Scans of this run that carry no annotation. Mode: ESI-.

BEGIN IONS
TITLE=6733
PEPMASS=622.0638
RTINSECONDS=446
158.922 6
282.034 14
361.994 4
380.012 100
381.015 7
384.984 7
402.989 7
599.227 5
604.049 15
617.243 7
END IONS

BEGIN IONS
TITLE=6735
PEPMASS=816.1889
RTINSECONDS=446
272.089 4
304.061 7
306.071 13
338.051 12
511.126 11
700.262 4
718.292 21
738.233 14
772.216 8
816.194 100
END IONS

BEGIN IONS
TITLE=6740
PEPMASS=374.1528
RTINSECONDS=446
78.959 100
96.972 44
116.071 11
128.035 43
134.052 16
150.985 8
152.998 8
245.108 8
258.144 13
346.050 11
END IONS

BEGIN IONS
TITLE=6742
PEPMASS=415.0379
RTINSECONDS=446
78.960 55
96.973 3
153.031 3
170.063 3
171.006 22
243.029 100
253.093 3
284.977 3
302.991 5
378.956 7
END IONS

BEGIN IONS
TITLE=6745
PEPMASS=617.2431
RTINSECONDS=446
337.147 10
338.139 6
373.168 4
453.163 8
484.205 12
502.204 9
581.224 6
599.227 45
600.239 3
617.243 100
END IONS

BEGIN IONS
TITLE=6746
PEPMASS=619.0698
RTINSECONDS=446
337.150 13
338.134 16
384.972 13
453.154 16
455.172 13
502.217 24
599.251 78
601.237 46
617.229 96
619.063 100
END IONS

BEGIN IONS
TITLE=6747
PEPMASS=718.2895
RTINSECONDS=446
337.147 3
456.210 3
536.186 3
581.213 10
599.227 21
617.226 7
682.252 20
700.273 39
701.270 3
718.280 100
END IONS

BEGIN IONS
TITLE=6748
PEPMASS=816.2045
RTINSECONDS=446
272.089 5
306.078 19
338.048 9
511.133 9
599.213 6
700.281 8
718.303 19
738.225 18
772.200 11
816.198 100
END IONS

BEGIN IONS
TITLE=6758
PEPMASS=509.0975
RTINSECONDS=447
86.023 25
120.013 50
128.035 100
140.072 25
171.078 75
183.078 50
227.074 100
243.031 75
249.046 100
249.061 100
END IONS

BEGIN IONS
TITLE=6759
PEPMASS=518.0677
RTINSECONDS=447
78.959 25
96.969 6
128.036 4
211.002 4
272.087 4
346.052 100
388.000 4
406.012 6
481.997 4
500.197 4
END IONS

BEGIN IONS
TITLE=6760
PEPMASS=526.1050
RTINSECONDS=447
78.959 4
96.971 5
229.012 4
282.041 6
300.051 9
323.028 8
346.058 8
414.079 8
483.093 8
526.111 100
END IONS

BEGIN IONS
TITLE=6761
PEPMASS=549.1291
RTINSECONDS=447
96.971 21
241.050 14
282.036 14
300.044 14
305.047 14
323.018 14
346.058 79
370.102 14
430.039 14
526.098 100
END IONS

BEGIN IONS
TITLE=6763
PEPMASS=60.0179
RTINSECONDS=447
60.018 100
END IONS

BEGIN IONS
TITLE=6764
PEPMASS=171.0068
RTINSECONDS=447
62.966 2
78.959 100
96.968 2
END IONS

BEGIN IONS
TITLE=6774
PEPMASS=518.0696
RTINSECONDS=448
78.959 11
96.969 4
114.057 5
128.033 4
192.041 4
272.099 5
304.058 8
346.052 100
347.057 5
388.008 5
END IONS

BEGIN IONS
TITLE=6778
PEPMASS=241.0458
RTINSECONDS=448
41.998 12
66.034 25
78.953 25
85.041 12
93.043 12
96.968 12
97.040 12
123.055 100
125.035 37
153.071 37
END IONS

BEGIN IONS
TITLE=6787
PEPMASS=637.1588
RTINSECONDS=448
78.958 4
96.971 2
211.002 2
226.078 2
322.046 2
346.052 100
347.049 3
593.151 2
END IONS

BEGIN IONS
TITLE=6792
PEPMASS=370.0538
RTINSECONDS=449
62.966 5
78.960 100
96.969 10
150.056 3
272.082 3
352.043 3
END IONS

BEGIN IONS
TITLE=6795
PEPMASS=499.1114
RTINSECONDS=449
78.960 13
123.053 8
171.006 100
192.030 8
224.071 7
226.087 29
258.056 10
304.064 14
306.051 7
378.105 10
END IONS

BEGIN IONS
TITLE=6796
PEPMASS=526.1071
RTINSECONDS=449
78.962 5
96.969 5
197.055 7
226.087 8
300.041 7
323.031 7
350.100 8
414.076 7
483.112 20
526.105 100
END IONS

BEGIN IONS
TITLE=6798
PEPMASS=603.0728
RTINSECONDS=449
78.960 5
158.924 26
176.938 7
243.027 13
282.034 39
361.999 12
380.012 100
381.982 14
384.989 2
603.079 61
END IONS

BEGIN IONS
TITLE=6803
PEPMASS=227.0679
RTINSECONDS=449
59.016 31
78.957 100
96.973 47
END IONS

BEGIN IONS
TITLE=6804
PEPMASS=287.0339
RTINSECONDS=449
74.022 21
78.963 43
96.968 11
96.976 11
100.006 21
108.050 100
111.085 11
136.965 32
165.070 68
179.049 21
END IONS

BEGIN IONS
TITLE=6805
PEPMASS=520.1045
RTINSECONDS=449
78.959 27
87.012 4
96.969 75
138.985 7
179.042 4
211.002 43
229.012 100
346.055 4
348.058 6
END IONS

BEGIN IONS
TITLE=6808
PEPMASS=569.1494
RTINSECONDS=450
78.959 22
96.966 3
181.069 3
243.029 9
322.039 37
323.023 8
348.063 16
526.157 4
535.051 4
569.146 100
END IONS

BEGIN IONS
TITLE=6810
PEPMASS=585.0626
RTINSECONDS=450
96.971 10
158.924 35
171.985 28
176.940 14
251.948 11
282.034 28
290.083 23
361.999 47
380.015 100
585.065 36
END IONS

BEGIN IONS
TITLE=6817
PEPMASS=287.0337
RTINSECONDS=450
74.022 20
78.960 100
100.003 20
108.037 20
120.043 20
122.061 20
136.971 60
165.059 60
179.049 60
223.040 40
END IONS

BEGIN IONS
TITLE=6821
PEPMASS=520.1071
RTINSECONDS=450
78.959 14
96.969 64
138.985 6
155.040 2
185.053 2
210.996 22
229.012 100
230.014 2
305.096 2
339.077 2
END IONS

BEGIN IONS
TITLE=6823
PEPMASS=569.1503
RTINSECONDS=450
78.960 3
96.968 4
241.015 9
320.976 3
322.044 8
323.025 100
324.034 2
384.978 4
565.040 33
569.146 19
END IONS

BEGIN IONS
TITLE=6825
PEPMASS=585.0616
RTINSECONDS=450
78.958 10
158.923 33
171.978 26
176.936 17
251.941 15
282.038 49
290.092 15
361.999 42
380.012 100
585.061 37
END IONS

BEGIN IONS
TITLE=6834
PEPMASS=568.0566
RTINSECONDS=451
78.960 4
241.015 6
320.978 2
323.028 100
324.036 5
325.039 5
326.035 6
384.983 6
565.047 31
568.057 8
END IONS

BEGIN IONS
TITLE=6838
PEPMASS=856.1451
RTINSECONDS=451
323.028 17
532.110 3
565.047 100
566.042 5
566.066 4
614.109 3
768.117 5
769.115 3
812.137 4
812.157 3
END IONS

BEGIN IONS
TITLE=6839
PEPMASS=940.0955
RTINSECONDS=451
384.978 2
565.050 4
611.045 6
611.083 1
634.071 1
768.133 1
856.120 2
922.072 1
922.107 1
940.097 100
END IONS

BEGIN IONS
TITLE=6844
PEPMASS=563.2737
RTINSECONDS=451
78.957 16
96.969 17
158.925 25
241.013 12
272.961 9
300.044 9
323.028 100
384.981 65
402.988 50
464.952 12
END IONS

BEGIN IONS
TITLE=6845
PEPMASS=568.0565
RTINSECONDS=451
78.955 6
96.970 6
241.011 6
242.015 6
323.030 49
324.029 100
325.031 59
326.038 82
387.983 10
568.053 61
END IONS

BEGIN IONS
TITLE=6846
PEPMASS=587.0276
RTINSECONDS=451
241.015 7
312.953 10
323.033 46
324.029 7
360.965 9
424.969 23
466.987 8
544.016 12
568.060 5
587.020 100
END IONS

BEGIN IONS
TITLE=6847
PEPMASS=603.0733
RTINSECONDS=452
78.958 6
158.923 28
176.936 5
282.036 24
323.030 4
362.010 12
380.015 100
381.992 12
384.986 6
603.065 56
END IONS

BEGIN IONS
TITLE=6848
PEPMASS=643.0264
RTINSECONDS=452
78.962 12
323.023 34
380.015 69
382.990 100
401.005 35
589.007 23
603.068 20
606.994 23
625.014 42
643.029 39
END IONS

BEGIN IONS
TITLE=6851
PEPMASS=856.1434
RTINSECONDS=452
241.009 4
323.028 10
402.991 4
532.107 5
565.043 100
566.046 5
727.092 5
768.113 20
768.140 7
856.136 85
END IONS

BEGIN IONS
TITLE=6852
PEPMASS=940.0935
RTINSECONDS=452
384.986 1
565.040 4
611.034 6
634.067 1
727.089 1
768.109 2
805.040 1
856.140 4
922.081 1
940.097 100
END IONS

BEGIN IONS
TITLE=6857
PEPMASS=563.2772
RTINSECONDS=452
78.960 46
96.969 78
158.925 43
238.889 35
239.000 20
323.030 100
384.981 81
402.997 69
464.946 36
482.957 30
END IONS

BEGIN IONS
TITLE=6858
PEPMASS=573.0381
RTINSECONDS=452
78.962 14
96.972 14
111.017 9
323.025 14
328.957 18
349.020 14
363.021 18
460.991 14
461.013 18
573.031 100
END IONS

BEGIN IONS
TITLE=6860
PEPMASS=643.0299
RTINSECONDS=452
323.025 34
364.972 8
364.986 13
382.995 100
401.005 20
588.973 27
606.974 11
606.994 25
625.000 34
629.049 14
END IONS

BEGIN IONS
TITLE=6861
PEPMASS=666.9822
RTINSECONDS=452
323.028 25
342.946 25
383.001 33
401.011 16
402.985 33
403.002 25
406.961 16
422.921 16
424.972 100
425.001 33
END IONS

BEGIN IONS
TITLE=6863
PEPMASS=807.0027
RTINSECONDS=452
402.991 100
482.960 4
806.995 3
END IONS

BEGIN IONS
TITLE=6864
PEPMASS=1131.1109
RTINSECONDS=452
402.997 38
565.040 100
566.046 11
727.077 3
727.104 3
806.987 3
889.062 3
889.100 2
969.044 22
END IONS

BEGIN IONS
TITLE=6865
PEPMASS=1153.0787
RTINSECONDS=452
403.000 10
565.043 35
566.036 3
666.990 3
727.096 3
911.063 16
991.029 16
1131.099 3
1131.127 3
1153.075 100
END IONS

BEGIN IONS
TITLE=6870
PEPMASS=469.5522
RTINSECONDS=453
78.958 58
96.968 11
111.018 100
134.047 27
158.929 57
174.987 19
211.006 20
272.952 21
287.013 11
384.980 14
END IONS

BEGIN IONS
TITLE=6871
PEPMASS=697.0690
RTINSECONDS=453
78.959 13
111.021 26
134.043 13
211.004 13
259.020 13
323.030 100
373.054 33
455.073 26
455.094 20
565.040 20
END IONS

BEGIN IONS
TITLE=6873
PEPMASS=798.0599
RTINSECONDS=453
323.028 12
384.986 10
402.985 5
565.043 100
566.046 5
566.076 3
587.017 18
666.989 6
667.022 3
709.016 13
END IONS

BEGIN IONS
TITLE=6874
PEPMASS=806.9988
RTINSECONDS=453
402.991 100
482.957 4
806.987 4
END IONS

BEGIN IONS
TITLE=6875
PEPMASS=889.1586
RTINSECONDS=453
323.020 4
401.723 3
401.742 3
402.991 100
404.002 5
421.073 3
482.951 8
565.033 50
566.036 4
566.049 4
END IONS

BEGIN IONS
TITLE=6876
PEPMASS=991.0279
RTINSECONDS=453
402.988 60
504.944 14
565.050 100
666.989 69
748.988 19
828.957 19
828.989 14
829.017 14
889.150 19
991.038 97
END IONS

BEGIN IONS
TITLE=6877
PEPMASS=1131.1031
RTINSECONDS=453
402.985 2
565.043 100
566.052 3
727.096 5
889.071 3
969.053 17
970.046 3
END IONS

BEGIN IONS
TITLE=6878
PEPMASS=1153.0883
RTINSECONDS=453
323.023 2
565.036 41
566.042 4
727.107 2
911.050 13
990.958 2
991.038 14
1131.070 2
1131.113 4
1153.080 100
END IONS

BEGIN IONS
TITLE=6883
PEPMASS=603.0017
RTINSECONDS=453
78.959 52
111.021 36
158.925 100
272.959 35
280.029 16
282.031 37
362.004 15
380.009 100
384.980 73
402.991 38
END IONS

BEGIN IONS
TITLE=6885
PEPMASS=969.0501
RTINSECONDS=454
323.030 2
402.988 16
565.043 100
566.052 4
645.008 2
806.995 5
969.040 12
END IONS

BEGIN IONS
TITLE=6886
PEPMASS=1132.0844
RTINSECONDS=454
323.028 3
402.994 9
565.040 100
566.056 81
567.039 4
728.101 4
969.044 7
970.050 23
970.081 17
1132.096 68
END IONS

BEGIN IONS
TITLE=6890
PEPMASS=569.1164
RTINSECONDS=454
78.960 41
96.969 13
241.013 27
304.049 13
323.026 100
324.037 25
325.036 77
326.035 21
327.036 37
402.994 19
END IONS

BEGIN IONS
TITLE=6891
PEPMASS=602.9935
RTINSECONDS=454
158.931 21
280.022 9
282.036 26
298.032 9
323.023 12
359.989 15
380.012 100
384.984 49
402.997 27
602.992 15
END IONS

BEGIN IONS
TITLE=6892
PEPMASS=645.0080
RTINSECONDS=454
158.925 22
320.973 56
380.018 11
384.992 14
402.989 100
482.957 40
547.026 50
603.079 8
604.049 24
645.016 80
END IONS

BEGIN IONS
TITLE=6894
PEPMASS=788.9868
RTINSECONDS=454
384.959 5
384.986 15
402.991 7
464.946 72
465.953 3
482.957 5
629.060 7
667.004 5
691.012 17
788.979 100
END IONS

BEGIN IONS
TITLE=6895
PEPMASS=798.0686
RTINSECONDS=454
323.028 12
565.050 100
566.053 9
587.027 25
666.997 6
788.971 3
END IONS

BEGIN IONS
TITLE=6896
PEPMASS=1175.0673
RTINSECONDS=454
323.028 3
565.034 21
587.014 6
587.024 4
851.034 3
932.972 4
933.045 12
1012.980 6
1013.002 8
1175.052 100
END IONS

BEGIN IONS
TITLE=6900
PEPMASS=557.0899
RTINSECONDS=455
78.960 50
96.971 6
111.021 52
158.927 100
272.955 32
305.015 13
323.028 7
346.058 40
384.995 19
402.994 15
END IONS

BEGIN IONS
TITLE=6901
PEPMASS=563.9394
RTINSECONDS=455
78.960 4
96.971 2
211.002 2
241.011 5
320.976 3
323.028 100
384.984 6
402.994 2
END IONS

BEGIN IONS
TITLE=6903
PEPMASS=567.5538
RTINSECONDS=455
78.958 4
96.971 3
241.009 4
320.976 3
323.028 100
324.029 7
325.034 9
326.035 5
384.986 4
565.044 29
END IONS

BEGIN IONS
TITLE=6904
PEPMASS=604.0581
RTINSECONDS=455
158.927 5
272.957 7
280.027 8
298.032 4
323.031 5
359.991 8
380.012 7
384.981 38
403.000 13
604.052 100
END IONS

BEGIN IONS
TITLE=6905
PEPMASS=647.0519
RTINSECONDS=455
78.962 6
272.957 8
280.022 20
298.037 11
300.056 12
323.033 62
359.989 10
384.984 45
402.989 16
604.045 100
END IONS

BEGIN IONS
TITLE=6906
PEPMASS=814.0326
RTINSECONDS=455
78.959 18
300.041 18
323.031 46
402.986 28
489.943 37
490.935 28
565.047 93
566.046 28
604.056 100
682.943 46
END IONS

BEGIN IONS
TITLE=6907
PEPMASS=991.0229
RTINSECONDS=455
402.994 40
403.020 11
482.957 7
504.932 7
565.040 76
666.986 53
749.015 18
828.957 21
828.994 11
991.025 100
END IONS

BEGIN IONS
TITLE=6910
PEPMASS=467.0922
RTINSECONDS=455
78.959 62
96.973 26
111.020 15
128.038 23
143.048 25
162.024 29
175.022 22
211.002 19
272.087 33
304.064 100
END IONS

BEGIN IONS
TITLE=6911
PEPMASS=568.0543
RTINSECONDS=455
78.958 9
243.018 8
323.031 52
324.034 90
325.034 71
326.033 100
384.981 10
386.996 8
387.989 9
568.061 88
END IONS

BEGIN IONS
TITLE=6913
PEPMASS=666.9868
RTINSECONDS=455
312.953 8
323.026 44
342.952 20
402.989 69
406.970 12
424.978 100
504.935 32
569.029 12
587.024 30
666.987 98
END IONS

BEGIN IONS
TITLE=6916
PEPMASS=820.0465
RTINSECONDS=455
323.026 13
324.027 9
486.075 9
565.047 9
566.040 9
587.017 9
688.986 81
706.975 100
728.098 34
820.049 22
END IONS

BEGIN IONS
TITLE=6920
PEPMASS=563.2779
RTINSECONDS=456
96.969 27
158.925 100
176.933 22
238.891 44
241.013 47
323.023 92
338.995 33
384.984 99
402.997 77
464.956 37
END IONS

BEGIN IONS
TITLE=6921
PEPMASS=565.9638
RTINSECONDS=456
78.958 4
96.969 2
241.011 3
320.976 3
323.028 58
324.029 100
384.986 4
385.982 5
403.999 2
END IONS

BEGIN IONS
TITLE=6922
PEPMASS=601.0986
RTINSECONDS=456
78.959 9
241.018 3
300.049 100
323.028 48
324.029 70
325.029 6
384.981 7
385.988 4
404.002 5
566.056 51
END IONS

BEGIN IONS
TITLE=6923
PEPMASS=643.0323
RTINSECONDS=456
300.044 36
319.000 7
323.031 40
364.981 23
382.993 100
401.003 18
444.951 23
588.980 28
607.009 36
625.007 53
END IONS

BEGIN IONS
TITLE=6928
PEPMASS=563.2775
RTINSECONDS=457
78.960 21
96.972 19
158.927 33
238.889 23
241.011 39
323.027 100
338.989 31
384.983 52
402.993 94
464.948 22
END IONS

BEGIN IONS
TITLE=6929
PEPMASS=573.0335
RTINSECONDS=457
78.960 21
96.969 11
158.925 11
241.011 11
272.959 11
323.030 51
349.020 11
410.976 52
563.047 15
573.037 100
END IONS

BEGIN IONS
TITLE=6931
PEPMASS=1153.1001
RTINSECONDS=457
300.048 38
378.009 4
565.039 27
566.038 4
666.989 3
749.010 3
911.049 7
991.001 31
992.050 4
1153.088 100
END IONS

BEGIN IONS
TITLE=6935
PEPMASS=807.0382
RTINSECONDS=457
402.991 100
403.998 4
482.950 6
587.030 4
END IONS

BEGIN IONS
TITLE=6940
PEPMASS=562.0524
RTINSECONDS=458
78.960 71
96.968 45
111.021 37
158.925 100
241.013 67
320.027 30
323.025 70
338.981 33
384.983 48
562.048 38
END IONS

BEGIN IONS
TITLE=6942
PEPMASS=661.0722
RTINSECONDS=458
78.964 4
300.044 100
323.023 4
360.010 5
380.015 4
439.976 6
540.051 13
625.038 21
643.054 26
661.066 14
END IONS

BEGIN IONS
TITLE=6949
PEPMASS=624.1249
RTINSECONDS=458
78.957 7
96.969 2
300.048 94
301.050 2
323.028 100
324.024 3
402.988 3
END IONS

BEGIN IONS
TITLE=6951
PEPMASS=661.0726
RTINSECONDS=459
300.048 100
323.030 33
346.047 9
360.015 9
439.967 44
527.078 14
540.048 17
625.045 45
643.057 97
661.066 58
END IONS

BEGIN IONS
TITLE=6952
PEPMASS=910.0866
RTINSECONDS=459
300.048 30
323.030 30
565.046 30
587.013 60
587.044 30
625.024 30
643.054 30
661.044 30
661.066 45
688.974 100
END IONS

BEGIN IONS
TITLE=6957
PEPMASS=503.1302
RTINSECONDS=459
78.959 26
96.969 18
138.978 3
180.987 6
264.029 3
282.041 29
300.044 39
300.855 3
402.078 5
503.134 100
END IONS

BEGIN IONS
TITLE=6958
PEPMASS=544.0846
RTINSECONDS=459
78.959 13
96.969 9
158.929 3
190.001 3
199.005 3
241.005 12
282.032 7
282.046 7
300.046 100
503.115 13
END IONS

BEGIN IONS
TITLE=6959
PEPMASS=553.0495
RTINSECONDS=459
78.955 8
96.972 6
158.924 4
176.937 4
210.996 6
229.016 6
280.025 4
300.044 29
323.023 100
426.013 6
END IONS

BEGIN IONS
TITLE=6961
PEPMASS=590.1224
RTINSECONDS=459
78.958 7
96.973 5
271.057 22
289.060 4
300.046 100
301.050 5
323.021 36
324.029 40
385.974 5
566.046 23
END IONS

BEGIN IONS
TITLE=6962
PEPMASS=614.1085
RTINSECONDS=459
78.960 5
96.969 11
271.057 4
300.049 54
313.040 100
322.052 7
323.026 13
323.046 7
324.039 5
566.043 7
END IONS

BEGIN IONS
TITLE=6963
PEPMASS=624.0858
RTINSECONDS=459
78.959 5
96.966 2
300.046 94
301.055 2
313.043 2
323.026 100
324.034 2
402.989 3
END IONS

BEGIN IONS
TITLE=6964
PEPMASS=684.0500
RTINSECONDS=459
300.051 100
323.028 95
382.996 7
444.942 7
462.976 9
480.974 5
648.032 35
666.026 11
666.058 9
684.053 18
END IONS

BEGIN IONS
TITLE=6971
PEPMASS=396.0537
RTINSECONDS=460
78.962 83
86.023 16
96.972 100
111.021 44
138.983 12
142.050 19
143.046 19
150.976 8
174.027 8
202.017 12
END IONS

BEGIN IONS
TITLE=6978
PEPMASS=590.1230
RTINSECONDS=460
78.959 4
271.061 11
289.069 3
300.046 100
346.050 2
END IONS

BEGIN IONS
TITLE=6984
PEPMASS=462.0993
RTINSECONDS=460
78.959 22
96.969 55
128.038 34
146.043 22
171.006 22
241.007 41
243.068 22
300.039 32
304.056 18
462.097 100
END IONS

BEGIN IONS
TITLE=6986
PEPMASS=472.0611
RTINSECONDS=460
78.960 19
96.966 8
128.036 3
199.001 5
300.049 100
301.043 2
342.005 2
463.155 4
END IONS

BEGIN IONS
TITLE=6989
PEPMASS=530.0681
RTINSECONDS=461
78.959 6
96.968 8
199.006 3
229.010 3
282.032 2
299.110 2
300.051 100
301.052 2
526.105 5
526.125 3
END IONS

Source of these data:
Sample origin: Homo sapiens
Acquired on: ABI Sciex 6600 TripleTOF
Strain: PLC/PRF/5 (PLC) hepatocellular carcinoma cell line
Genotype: wild type
Material: Cultured cells
Run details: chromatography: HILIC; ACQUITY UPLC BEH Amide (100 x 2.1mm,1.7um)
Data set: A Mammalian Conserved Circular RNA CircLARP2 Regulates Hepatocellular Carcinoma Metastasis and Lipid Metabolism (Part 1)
